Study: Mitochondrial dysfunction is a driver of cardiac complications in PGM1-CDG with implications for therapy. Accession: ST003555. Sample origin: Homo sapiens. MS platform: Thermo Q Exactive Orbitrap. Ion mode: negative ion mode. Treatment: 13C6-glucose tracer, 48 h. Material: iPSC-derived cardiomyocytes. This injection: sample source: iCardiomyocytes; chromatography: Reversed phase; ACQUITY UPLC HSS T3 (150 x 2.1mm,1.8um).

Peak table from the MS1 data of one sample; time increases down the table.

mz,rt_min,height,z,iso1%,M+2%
351.101,23.00,1.8e6,1,17,-
307.111,23.01,9.9e6,1,15,4
156.139,23.02,9.2e5,-,-,-
287.197,23.02,8.1e5,-,-,-
229.134,23.02,7.9e5,-,-,-
212.123,23.02,7.1e5,-,-,-
365.117,23.02,6.9e5,-,-,-
170.119,23.03,3.5e6,1,12,-
288.145,23.03,4.8e5,-,-,-
212.124,23.04,9.7e5,-,-,-
455.276,23.05,3.8e6,1,24,-
168.139,23.05,7.5e5,-,-,-
499.302,23.05,4.9e5,-,-,-
294.132,23.06,4.7e6,1,13,-
447.247,23.06,8.6e5,1,20,-
422.302,23.06,6.0e5,1,26,-
427.317,23.06,6.0e5,-,-,-
441.260,23.06,5.4e5,-,-,-
457.291,23.06,5.1e5,-,-,-
509.323,23.06,5.1e5,1,33,-
156.103,23.07,1.3e7,-,-,-
73.030,23.07,1.2e7,1,4,-
425.265,23.07,8.0e6,1,23,3
552.438,23.07,3.6e6,1,34,-
422.203,23.07,2.4e6,1,16,-
511.339,23.07,2.1e6,1,30,-
441.297,23.07,1.8e6,-,-,-
371.254,23.07,7.8e5,1,26,-
375.278,23.07,6.5e5,-,-,-
213.126,23.07,5.3e5,-,-,-
566.418,23.07,5.0e5,1,39,-
399.322,23.09,1.2e7,1,23,-
339.301,23.11,2.5e6,1,20,-
385.306,23.11,1.0e6,-,-,-
147.030,23.11,8.0e5,-,-,-
289.101,23.13,2.5e6,1,16,-
667.190,23.13,1.9e6,1,33,-
433.016,23.13,1.6e6,1,17,-
546.228,23.13,1.2e6,1,28,-
285.181,23.13,8.6e5,-,-,-
192.049,23.14,1.2e7,1,10,5
116.929,23.14,1.1e7,-,-,-
127.076,23.14,8.4e6,1,8,-
240.124,23.14,2.1e6,-,-,-
415.094,23.15,7.5e5,-,-,-
165.056,23.16,5.8e5,-,-,-
128.108,23.21,1.4e7,-,-,-
238.145,23.21,3.4e6,1,17,-
353.280,23.23,9.0e6,1,22,2
298.165,23.23,1.5e6,1,21,-
209.106,23.23,1.1e6,-,-,-
461.263,23.23,7.1e5,-,-,-
116.929,23.24,1.1e7,-,-,-
353.048,23.24,6.8e6,1,20,5
439.281,23.24,5.7e6,1,24,3
201.113,23.24,2.5e6,1,13,-
226.138,23.24,2.3e6,-,-,-
354.064,23.24,7.8e5,-,-,-
580.433,23.26,1.1e6,1,36,-
560.244,23.26,8.5e5,1,32,-
220.134,23.26,7.0e5,-,-,-
388.269,23.26,5.5e5,-,-,-
286.129,23.26,5.5e5,-,-,-
566.454,23.27,2.3e6,1,33,-
469.292,23.27,1.6e6,1,31,-
328.248,23.27,1.1e6,1,27,-
390.150,23.27,7.2e5,-,-,-
465.297,23.27,6.9e5,-,-,-
471.307,23.27,4.8e5,-,-,-
436.219,23.27,4.1e6,1,15,-
385.270,23.27,2.4e6,1,20,-
227.142,23.27,2.1e6,1,11,20
439.317,23.27,7.7e5,-,-,-
386.254,23.27,7.1e5,-,-,-
210.113,23.27,7.0e5,-,-,-
426.132,23.27,6.8e5,-,-,-
582.226,23.27,4.9e5,-,-,-
308.147,23.28,7.7e6,1,13,-
475.279,23.28,2.3e6,1,26,-
497.323,23.28,5.8e5,-,-,-
513.318,23.28,5.5e5,-,-,-
456.316,23.30,5.3e5,-,-,-
507.344,23.31,6.1e5,1,31,-
226.155,23.31,6.0e5,-,-,-
437.222,23.31,5.6e5,-,-,-
270.243,23.32,6.2e6,-,-,-
270.134,23.32,2.5e6,1,15,-
525.355,23.32,2.3e6,-,-,-
481.292,23.32,2.0e6,-,-,-
282.134,23.32,1.1e6,-,-,-
322.132,23.32,1.0e6,-,-,-
244.118,23.32,6.8e5,-,-,-
130.944,23.34,1.7e7,-,-,-
271.247,23.35,1.1e6,-,-,-
526.358,23.35,7.5e5,-,-,-
482.295,23.35,5.3e5,-,-,-
437.222,23.36,4.7e5,-,-,-
192.139,23.37,8.6e5,-,-,-
256.119,23.37,7.5e5,-,-,-
180.103,23.37,6.8e5,-,-,-
